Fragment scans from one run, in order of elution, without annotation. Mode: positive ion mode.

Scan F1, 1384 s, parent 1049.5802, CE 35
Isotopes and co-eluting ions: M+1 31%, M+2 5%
over 15%:
1031.498
up to 15%:
917.465

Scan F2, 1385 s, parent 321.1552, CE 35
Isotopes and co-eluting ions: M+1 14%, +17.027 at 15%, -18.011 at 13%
over 15%:
171.200; 177.073; 275.198; 276.974; 278.146; 278.931; 285.233; 294.236; 303.008; 304.193; 311.915
up to 15%:
181.976; 199.176; 267.122

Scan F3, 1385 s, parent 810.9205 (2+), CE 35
over 15%:
679.818; 680.450; 736.533; 787.791; 1164.503
up to 15%:
665.773; 722.348; 723.062; 737.475; 788.625; 793.423; 1065.467; 1165.499; 1221.468

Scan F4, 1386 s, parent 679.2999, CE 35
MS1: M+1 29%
over 15%:
464.254; 522.138; 643.123; 647.182
up to 15%:
401.052; 490.158; 508.120; 603.226; 611.295; 619.197; 629.134; 661.179

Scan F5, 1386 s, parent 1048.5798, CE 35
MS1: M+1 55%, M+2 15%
over 15%:
1030.496
up to 15%:
430.482; 916.624

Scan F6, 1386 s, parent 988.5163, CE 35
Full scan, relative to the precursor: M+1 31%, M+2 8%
over 15%:
928.417
up to 15%:
970.464

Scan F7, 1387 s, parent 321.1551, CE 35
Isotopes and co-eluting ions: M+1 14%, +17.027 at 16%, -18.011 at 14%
over 15%:
303.082
up to 15%:
104.894; 164.086; 167.219; 170.787; 175.177; 233.035; 250.124; 261.087; 275.199; 276.336; 279.093; 293.135; 311.969

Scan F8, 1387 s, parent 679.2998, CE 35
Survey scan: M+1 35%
over 15%:
464.169; 522.190; 629.206; 643.157; 647.161
up to 15%:
490.129; 508.075; 603.212; 611.150; 619.277; 661.227

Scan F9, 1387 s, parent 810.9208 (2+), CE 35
over 15%:
680.089; 736.537; 1164.502
up to 15%:
666.053; 722.589; 727.681; 737.432; 787.843; 788.556; 1065.456; 1066.438; 1165.496; 1221.544; 1222.542

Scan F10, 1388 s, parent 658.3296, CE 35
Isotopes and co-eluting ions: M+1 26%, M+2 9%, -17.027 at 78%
over 15%:
321.108; 337.247; 478.461; 482.267; 483.006; 497.967; 568.361; 626.343; 640.104; 641.156
up to 15%:
406.466; 495.294; 562.331; 630.310

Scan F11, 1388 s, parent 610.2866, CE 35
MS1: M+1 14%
over 15%:
195.086; 397.247; 398.252; 448.229; 449.196; 578.331
up to 15%:
196.219; 236.202; 365.171; 366.250; 368.216; 369.346; 436.240; 437.209

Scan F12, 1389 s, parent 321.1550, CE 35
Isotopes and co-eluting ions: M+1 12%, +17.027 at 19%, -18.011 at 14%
over 15%:
176.908; 247.279; 303.160
up to 15%:
145.156; 194.869; 235.100; 253.241; 261.188; 275.012; 279.078; 285.232; 293.206; 304.241; 307.235

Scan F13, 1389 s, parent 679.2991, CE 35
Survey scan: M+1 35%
over 15%:
464.266; 490.229; 522.139; 629.118; 643.118; 647.248
up to 15%:
401.195; 508.028; 514.197; 526.114; 587.236; 603.232; 611.240; 661.095

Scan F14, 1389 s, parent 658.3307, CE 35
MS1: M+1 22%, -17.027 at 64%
over 15%:
337.410; 467.161; 478.262; 495.734; 496.349; 537.610; 568.247; 577.846; 585.360; 626.376; 627.549; 639.559; 640.314; 641.316

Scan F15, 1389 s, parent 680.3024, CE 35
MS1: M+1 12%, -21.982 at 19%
over 15%:
522.274; 523.154; 620.466; 630.109; 644.199; 648.106
up to 15%:
464.161; 465.183; 490.123; 491.165; 509.147; 612.369; 619.727; 662.152

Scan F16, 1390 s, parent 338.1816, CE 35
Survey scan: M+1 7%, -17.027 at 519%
over 15%:
222.166; 226.261; 244.024; 266.086; 295.897; 297.052; 309.013; 315.202; 320.072; 321.262; 323.115; 324.259; 328.654; 330.179

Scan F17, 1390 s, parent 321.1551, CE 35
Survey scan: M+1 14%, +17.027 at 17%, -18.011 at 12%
over 15%:
303.142
up to 15%:
127.099; 145.062; 177.105; 209.048; 219.088; 231.248; 251.177; 263.260; 275.202; 276.096; 279.207; 280.237; 312.118

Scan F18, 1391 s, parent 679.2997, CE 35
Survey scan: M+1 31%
over 15%:
464.228; 490.205; 522.146; 629.171; 643.120; 647.217
up to 15%:
371.299; 401.148; 508.112; 514.088; 603.279; 611.318; 619.262; 661.144

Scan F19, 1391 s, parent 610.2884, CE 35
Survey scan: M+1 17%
over 15%:
397.272; 398.356; 448.238; 449.252; 578.273
up to 15%:
195.038; 196.165; 236.247; 365.265; 366.260; 368.121; 369.234; 436.252; 437.142

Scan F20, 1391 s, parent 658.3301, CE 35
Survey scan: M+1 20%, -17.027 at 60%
over 15%:
495.228; 496.427; 576.910; 604.421; 626.403; 640.198; 641.345; 642.249
up to 15%:
264.728; 477.242; 521.886; 588.564; 597.680; 599.626

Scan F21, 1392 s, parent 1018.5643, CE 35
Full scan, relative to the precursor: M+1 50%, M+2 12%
over 15%:
1000.502
up to 15%:
416.433; 578.299; 856.465; 886.453

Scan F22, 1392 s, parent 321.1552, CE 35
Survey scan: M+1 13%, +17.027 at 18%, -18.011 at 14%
over 15%:
177.089; 291.272; 303.112
up to 15%:
149.024; 215.923; 219.270; 249.305; 261.158; 273.294; 275.119; 278.078; 293.051; 304.200; 311.882

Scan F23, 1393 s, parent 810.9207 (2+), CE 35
over 15%:
680.031; 736.548; 788.042; 1164.500
up to 15%:
666.023; 680.913; 722.548; 727.705; 737.397; 793.672; 1065.343; 1165.455; 1221.514; 1222.526

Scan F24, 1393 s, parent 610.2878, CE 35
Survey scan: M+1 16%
over 15%:
195.104; 397.215; 398.231; 448.192; 449.204; 578.302
up to 15%:
196.227; 236.218; 365.279; 366.280; 368.280; 369.326; 436.164; 437.176

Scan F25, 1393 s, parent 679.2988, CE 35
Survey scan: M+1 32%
over 15%:
464.164; 522.187; 629.260; 643.149; 647.195
up to 15%:
401.260; 490.202; 508.160; 603.208; 611.158; 619.153; 661.166

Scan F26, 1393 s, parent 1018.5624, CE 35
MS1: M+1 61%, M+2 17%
over 15%:
1000.517
up to 15%:
398.402; 416.432; 578.426; 856.477; 886.543

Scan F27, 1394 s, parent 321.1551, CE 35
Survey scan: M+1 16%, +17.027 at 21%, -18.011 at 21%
over 15%:
109.137; 144.916; 177.158; 191.161; 230.960; 240.102; 261.192; 292.907; 303.043
up to 15%:
171.111; 247.278; 274.903; 288.237; 291.123

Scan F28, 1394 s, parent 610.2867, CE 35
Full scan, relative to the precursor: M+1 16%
over 15%:
397.275; 398.305; 448.165; 449.158; 578.283
up to 15%:
195.071; 196.121; 236.223; 365.149; 366.250; 368.330; 369.271; 436.180; 437.200

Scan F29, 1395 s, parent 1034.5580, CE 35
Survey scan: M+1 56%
over 15%:
1016.500
up to 15%:
398.439; 416.477; 578.510; 902.521

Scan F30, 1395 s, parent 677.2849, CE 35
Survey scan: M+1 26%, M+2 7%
over 15%:
511.974; 520.172; 522.156; 530.269; 617.361; 632.786; 645.202; 659.053; 663.838
up to 15%:
277.229; 464.338; 626.015; 627.424; 661.433

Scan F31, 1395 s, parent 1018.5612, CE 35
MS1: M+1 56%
over 15%:
1000.519
up to 15%:
416.511; 578.528; 856.588; 886.584

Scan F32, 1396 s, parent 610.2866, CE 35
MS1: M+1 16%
over 15%:
195.099; 397.210; 398.187; 448.192; 449.261; 578.305
up to 15%:
196.147; 236.173; 365.386; 366.262; 368.200; 369.284; 436.166; 437.190

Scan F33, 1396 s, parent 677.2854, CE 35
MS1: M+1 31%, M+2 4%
over 15%:
520.099; 522.262; 530.157; 645.145; 659.186
up to 15%:
321.134; 498.094; 515.418; 516.183; 518.956; 608.245; 617.546; 627.355; 647.316

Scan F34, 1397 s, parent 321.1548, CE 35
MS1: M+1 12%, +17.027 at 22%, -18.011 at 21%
over 15%:
109.016; 177.079; 240.017; 241.244; 261.221; 275.155; 293.193; 303.146; 305.979
up to 15%:
149.125; 162.895; 173.116; 249.098; 264.872

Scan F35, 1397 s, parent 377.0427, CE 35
over 15%:
307.976; 309.055

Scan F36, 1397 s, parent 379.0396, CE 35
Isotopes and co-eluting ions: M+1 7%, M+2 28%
over 15%:
309.993; 310.940

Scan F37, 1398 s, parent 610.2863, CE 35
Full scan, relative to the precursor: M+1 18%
over 15%:
397.235; 398.364; 448.217; 449.265; 578.257
up to 15%:
195.067; 196.134; 236.113; 365.371; 366.344; 368.214; 369.256; 436.294; 437.185

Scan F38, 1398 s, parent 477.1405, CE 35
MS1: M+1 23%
over 15%:
315.091

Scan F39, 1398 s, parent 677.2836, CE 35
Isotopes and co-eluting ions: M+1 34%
over 15%:
520.323; 522.293; 530.398; 557.112; 564.512; 613.018; 617.369; 627.226; 645.178; 646.991; 659.075; 661.849
up to 15%:
641.210; 656.890

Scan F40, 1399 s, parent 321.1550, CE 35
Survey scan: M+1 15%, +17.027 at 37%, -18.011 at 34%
over 15%:
177.105; 261.069; 275.062; 276.997; 279.133; 303.099
up to 15%:
156.117; 165.169; 257.215; 275.709; 293.066; 297.949; 305.025; 312.355

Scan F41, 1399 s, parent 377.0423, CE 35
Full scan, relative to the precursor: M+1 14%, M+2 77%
over 15%:
307.999; 308.975

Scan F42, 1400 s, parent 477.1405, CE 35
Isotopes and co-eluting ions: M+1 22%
over 15%:
315.119

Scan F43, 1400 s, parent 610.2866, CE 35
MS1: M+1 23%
over 15%:
397.271; 398.258; 448.263; 449.223; 578.194
up to 15%:
195.083; 196.113; 236.171; 365.332; 366.264; 368.256; 369.322; 436.154; 437.160

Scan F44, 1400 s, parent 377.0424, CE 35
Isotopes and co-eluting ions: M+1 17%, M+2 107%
over 15%:
307.991; 308.971

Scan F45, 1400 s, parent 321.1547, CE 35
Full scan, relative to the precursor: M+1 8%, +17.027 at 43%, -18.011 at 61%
over 15%:
177.033; 227.152; 275.164; 303.164
up to 15%:
167.204; 209.236; 261.218; 264.732; 269.989; 276.229; 282.920; 304.055; 312.163; 312.821

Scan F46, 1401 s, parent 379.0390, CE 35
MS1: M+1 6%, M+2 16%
over 15%:
310.002; 310.990

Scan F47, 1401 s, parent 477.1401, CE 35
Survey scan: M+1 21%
over 15%:
315.127

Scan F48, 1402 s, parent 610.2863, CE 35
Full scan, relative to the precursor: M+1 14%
over 15%:
397.185; 398.214; 448.177; 449.205; 578.402
up to 15%:
195.132; 196.125; 236.271; 365.207; 366.284; 369.232; 436.212; 437.227; 577.725

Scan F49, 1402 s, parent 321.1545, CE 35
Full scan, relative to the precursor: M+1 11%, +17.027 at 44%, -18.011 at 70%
over 15%:
177.181; 265.288; 275.250; 303.126; 306.976
up to 15%:
156.204; 157.105; 166.155; 180.979; 197.081; 217.096; 237.030; 279.185; 312.279

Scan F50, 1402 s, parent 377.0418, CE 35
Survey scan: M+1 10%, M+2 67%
over 15%:
308.035; 308.991

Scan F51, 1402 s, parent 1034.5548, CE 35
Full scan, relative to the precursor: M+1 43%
over 15%:
1016.469
up to 15%:
398.446; 416.469; 578.435; 902.454

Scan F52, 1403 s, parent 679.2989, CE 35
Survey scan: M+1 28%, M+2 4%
over 15%:
464.198; 522.114; 647.161
up to 15%:
401.190; 490.116; 508.063; 603.204; 611.230; 629.270; 643.157; 661.135

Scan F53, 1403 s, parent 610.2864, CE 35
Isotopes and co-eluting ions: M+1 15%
over 15%:
397.226; 398.273; 448.286; 449.200; 578.256
up to 15%:
195.152; 196.213; 236.272; 365.179; 366.223; 368.311; 369.345; 436.205; 437.249

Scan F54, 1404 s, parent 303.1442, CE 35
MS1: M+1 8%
over 15%:
109.053; 127.082; 196.969; 215.081; 285.118
up to 15%:
155.024

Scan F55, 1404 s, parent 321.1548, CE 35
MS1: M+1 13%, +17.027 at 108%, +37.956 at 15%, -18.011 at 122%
over 15%:
145.140; 177.117; 303.215
up to 15%:
109.139; 183.229; 195.139; 270.796; 277.128; 279.119; 293.326; 304.179; 306.186; 306.911; 312.115

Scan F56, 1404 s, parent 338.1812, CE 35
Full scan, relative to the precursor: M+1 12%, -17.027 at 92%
over 15%:
160.059; 183.223; 191.178; 294.221; 303.077; 317.092; 320.259; 329.238
up to 15%:
184.039; 253.242; 265.119; 292.901; 311.280; 327.279

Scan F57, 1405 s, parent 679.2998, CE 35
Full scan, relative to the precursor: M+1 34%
over 15%:
464.249; 522.147; 647.130
up to 15%:
401.175; 490.228; 508.067; 603.170; 611.248; 629.149; 643.190

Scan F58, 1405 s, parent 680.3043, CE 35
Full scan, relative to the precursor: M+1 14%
over 15%:
523.130; 648.168
up to 15%:
464.165; 465.203; 490.308; 491.263; 509.112; 522.272; 612.193; 630.298; 644.223

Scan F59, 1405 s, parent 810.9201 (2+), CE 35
over 15%:
679.826; 680.445; 736.553; 788.062; 1164.507
up to 15%:
666.031; 722.564; 727.721; 737.483; 793.559; 1065.404; 1165.502; 1221.487; 1222.516

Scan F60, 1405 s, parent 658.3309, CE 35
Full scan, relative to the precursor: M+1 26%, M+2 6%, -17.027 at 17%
over 15%:
302.867; 433.387; 483.100; 496.329; 526.992; 577.102; 615.420; 623.010; 626.182; 639.960; 640.745; 641.538
up to 15%:
188.181; 195.173

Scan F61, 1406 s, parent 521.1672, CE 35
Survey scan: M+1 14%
over 15%:
177.058; 303.208; 338.671; 339.293; 343.326; 344.204; 345.031; 359.412; 360.170; 361.105; 380.288; 502.602; 503.951; 504.736

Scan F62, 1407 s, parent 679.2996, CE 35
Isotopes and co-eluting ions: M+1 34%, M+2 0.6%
over 15%:
464.300; 522.150; 647.210
up to 15%:
401.214; 490.144; 508.020; 603.132; 611.300; 629.143; 643.136; 661.076

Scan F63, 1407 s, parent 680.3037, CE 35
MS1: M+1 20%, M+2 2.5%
over 15%:
523.254; 648.107
up to 15%:
464.164; 465.289; 491.188; 509.043; 522.130; 604.171; 612.308; 630.293; 644.283

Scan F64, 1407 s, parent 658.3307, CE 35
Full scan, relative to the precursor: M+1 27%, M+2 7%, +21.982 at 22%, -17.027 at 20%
over 15%:
215.176; 303.171; 337.972; 449.368; 495.266; 496.315; 536.977; 570.439; 576.920; 593.619; 626.141; 627.481; 640.229; 641.294

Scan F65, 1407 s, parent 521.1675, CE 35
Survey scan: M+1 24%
over 15%:
177.081; 339.220; 343.423; 344.423; 345.300; 360.263; 361.290; 432.375; 476.888; 502.970; 504.429; 511.825
up to 15%:
235.250; 329.035

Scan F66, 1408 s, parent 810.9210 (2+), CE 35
over 15%:
680.071; 736.556; 788.062; 1164.482
up to 15%:
666.005; 680.934; 722.667; 727.721; 737.371; 793.516; 994.447; 1065.472; 1165.671; 1221.508

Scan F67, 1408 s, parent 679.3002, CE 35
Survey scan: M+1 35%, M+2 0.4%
over 15%:
522.191; 647.206
up to 15%:
401.146; 464.253; 490.098; 508.136; 603.147; 611.271; 629.167; 643.278; 661.211

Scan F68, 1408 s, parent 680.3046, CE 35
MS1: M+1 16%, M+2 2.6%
over 15%:
523.160; 648.125
up to 15%:
464.176; 465.247; 490.082; 491.147; 509.137; 522.171; 604.190; 612.142; 630.257; 644.149; 662.022

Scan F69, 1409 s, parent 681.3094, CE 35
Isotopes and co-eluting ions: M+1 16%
over 15%:
524.123; 649.111
up to 15%:
465.255; 466.219; 491.180; 492.199; 510.159; 522.073; 523.134; 613.358; 631.233; 645.165; 663.126

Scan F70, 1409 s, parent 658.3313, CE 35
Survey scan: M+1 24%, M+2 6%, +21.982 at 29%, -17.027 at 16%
over 15%:
303.144; 447.290; 450.348; 496.210; 498.128; 536.994; 552.814; 561.508; 612.302; 625.643; 626.262; 628.936; 640.217; 641.417

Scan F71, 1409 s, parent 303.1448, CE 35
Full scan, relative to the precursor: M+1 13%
over 15%:
109.031; 127.062; 196.909; 215.160; 285.147
up to 15%:
97.113; 155.120; 167.109

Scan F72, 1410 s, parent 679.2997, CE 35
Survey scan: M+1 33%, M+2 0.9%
over 15%:
464.218; 522.156; 647.195
up to 15%:
401.183; 490.187; 508.031; 603.157; 611.294; 619.260; 629.244; 643.225; 661.142

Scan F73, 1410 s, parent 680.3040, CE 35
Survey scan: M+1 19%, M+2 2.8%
over 15%:
523.070; 648.233
up to 15%:
464.213; 465.210; 490.228; 491.210; 508.987; 522.059; 604.106; 612.140; 630.296; 644.090; 647.584; 662.263

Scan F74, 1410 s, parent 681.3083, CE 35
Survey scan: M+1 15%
over 15%:
524.138; 649.125
up to 15%:
465.312; 466.288; 491.228; 492.174; 510.101; 522.124; 523.133; 605.162; 613.205; 631.277; 645.180; 663.203

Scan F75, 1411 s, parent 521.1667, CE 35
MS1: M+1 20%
over 15%:
177.209; 339.061; 358.289; 359.244; 360.799; 418.165; 432.257; 433.251; 439.501; 453.465; 476.875; 485.213; 503.090; 511.854

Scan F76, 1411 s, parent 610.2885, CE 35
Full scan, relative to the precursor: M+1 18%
over 15%:
397.232; 398.255; 448.298; 449.242; 578.248
up to 15%:
195.116; 196.166; 236.163; 365.178; 366.214; 368.254; 369.303; 436.238; 437.273

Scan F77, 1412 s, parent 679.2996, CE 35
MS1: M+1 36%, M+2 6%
over 15%:
464.229; 522.177; 647.197
up to 15%:
401.197; 490.208; 507.954; 603.200; 611.221; 629.176; 643.136; 661.189

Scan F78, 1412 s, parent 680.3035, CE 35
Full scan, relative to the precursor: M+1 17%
over 15%:
523.149; 648.112
up to 15%:
464.128; 465.194; 490.326; 491.188; 509.132; 522.150; 604.211; 612.255; 620.140; 630.191; 644.168; 662.166

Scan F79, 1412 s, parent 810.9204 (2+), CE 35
over 15%:
680.065; 736.549; 788.046; 1164.502
up to 15%:
665.804; 666.541; 680.935; 722.414; 723.129; 737.417; 793.153; 1065.465; 1165.497; 1221.563

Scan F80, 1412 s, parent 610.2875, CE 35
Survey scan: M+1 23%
over 15%:
397.268; 398.288; 448.189; 449.296; 578.263
up to 15%:
195.044; 196.184; 365.207; 366.322; 368.276; 369.271; 436.187; 437.133; 592.362

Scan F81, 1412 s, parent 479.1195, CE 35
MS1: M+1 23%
over 15%:
317.099

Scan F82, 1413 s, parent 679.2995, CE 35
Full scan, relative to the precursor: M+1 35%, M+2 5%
over 15%:
464.213; 522.136; 647.200
up to 15%:
401.137; 490.160; 508.000; 603.278; 611.161; 619.204; 629.169; 643.215; 661.165

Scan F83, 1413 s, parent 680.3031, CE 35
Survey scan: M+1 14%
over 15%:
523.195; 630.249; 648.126
up to 15%:
464.288; 465.220; 491.235; 508.145; 509.151; 522.340; 604.175; 612.271; 620.333; 644.233; 662.118

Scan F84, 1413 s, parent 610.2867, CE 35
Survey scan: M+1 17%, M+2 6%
over 15%:
195.075; 397.182; 398.214; 448.217; 449.246; 578.360
up to 15%:
236.259; 365.388; 366.266; 368.261; 369.206; 436.228; 437.227; 592.191

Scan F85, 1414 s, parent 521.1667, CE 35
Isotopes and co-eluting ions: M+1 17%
over 15%:
177.072; 273.202; 321.103; 338.413; 339.167; 345.093; 351.851; 359.359; 418.357; 419.179; 431.706; 432.361; 474.897; 503.396

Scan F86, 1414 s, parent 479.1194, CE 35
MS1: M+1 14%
over 15%:
317.128

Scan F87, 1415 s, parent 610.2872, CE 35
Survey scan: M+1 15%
over 15%:
195.040; 397.219; 398.222; 448.165; 449.190; 578.345
up to 15%:
196.124; 236.168; 365.248; 366.277; 368.182; 369.203; 436.216; 437.124

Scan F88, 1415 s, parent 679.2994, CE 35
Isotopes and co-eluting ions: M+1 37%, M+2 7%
over 15%:
522.193; 647.179
up to 15%:
401.177; 464.175; 490.191; 508.154; 603.206; 611.183; 619.196; 629.232; 643.144

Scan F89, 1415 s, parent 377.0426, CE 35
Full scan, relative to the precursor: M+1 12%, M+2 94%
over 15%:
307.954; 308.953

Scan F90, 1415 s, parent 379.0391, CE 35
over 15%:
309.965; 310.967

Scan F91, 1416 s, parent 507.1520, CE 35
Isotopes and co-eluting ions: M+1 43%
over 15%:
345.146

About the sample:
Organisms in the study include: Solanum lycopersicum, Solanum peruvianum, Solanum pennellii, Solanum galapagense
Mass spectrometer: LTQ-FT (Thermo Fisher Scientific)
Sample: tissue: fruit; cultivar: LA0716; organism: Solanum pennellii
Project: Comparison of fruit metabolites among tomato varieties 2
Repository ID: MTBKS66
